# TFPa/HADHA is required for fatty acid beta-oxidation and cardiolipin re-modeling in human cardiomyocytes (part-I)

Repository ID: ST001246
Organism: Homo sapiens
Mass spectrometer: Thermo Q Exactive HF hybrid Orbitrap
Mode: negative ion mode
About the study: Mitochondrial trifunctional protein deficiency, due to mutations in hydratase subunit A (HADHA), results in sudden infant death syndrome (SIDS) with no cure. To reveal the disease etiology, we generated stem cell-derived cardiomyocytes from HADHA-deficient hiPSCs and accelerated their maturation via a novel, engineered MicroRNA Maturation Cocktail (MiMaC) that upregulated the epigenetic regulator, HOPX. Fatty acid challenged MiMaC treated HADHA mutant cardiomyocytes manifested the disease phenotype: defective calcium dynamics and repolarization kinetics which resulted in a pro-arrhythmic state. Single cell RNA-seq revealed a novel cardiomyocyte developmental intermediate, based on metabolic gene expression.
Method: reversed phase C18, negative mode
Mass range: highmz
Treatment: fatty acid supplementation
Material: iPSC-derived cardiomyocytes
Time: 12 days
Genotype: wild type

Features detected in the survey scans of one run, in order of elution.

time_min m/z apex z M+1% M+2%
4.46 1631.0430 3.2e4 - - -
4.46 1395.2961 3.1e4 - - -
4.46 1811.0573 2.7e4 - - -
4.46 1764.1640 5.5e4 1 58 -
4.46 1820.1026 5.4e4 1 83 56
4.46 1709.0871 2.2e4 - - -
4.46 1483.0060 2.1e4 1 109 -
4.48 1656.0526 1.3e5 1 91 -
4.48 1277.8102 1.2e5 1 75 43
4.48 1527.0639 8.4e4 1 81 -
4.48 1742.0490 6.3e4 - - -
4.48 1533.0260 5.2e4 - - -
4.48 1580.1061 3.8e4 - - -
4.48 1718.1351 3.6e4 - - -
4.48 1257.7841 3.5e4 1 68 -
4.48 1311.7783 2.3e4 - - -
4.48 1448.0178 2.1e4 - - -
4.48 1736.0320 2.0e4 - - -
4.48 1393.9736 1.8e4 - - -
4.49 1595.0199 2.6e4 - - -
4.49 1466.0883 2.4e4 1 118 50
4.49 1477.0441 1.6e4 1 107 -
4.49 1631.1203 1.8e4 - - -
4.50 1572.0471 1.3e5 1 93 -
4.50 1645.0353 1.2e5 - - -
4.50 1621.0299 6.9e4 - - -
4.50 1644.0338 6.2e4 - - -
4.50 1419.9907 5.5e4 1 78 80
4.50 1360.9202 5.4e4 1 93 71
4.50 1225.7827 5.4e4 1 70 34
4.50 1540.0565 5.1e4 - - -
4.50 1301.0252 3.6e4 1 67 32
4.50 1690.1396 3.6e4 - - -
4.50 1394.0576 2.9e4 1 91 39
4.50 1496.2679 2.8e4 - - -
4.50 1539.0514 2.6e4 - - -
4.50 1495.8202 2.3e4 - - -
4.50 1485.0155 2.1e4 1 65 -
4.50 1739.1554 1.9e4 - - -
4.50 1475.0414 1.9e4 - - -
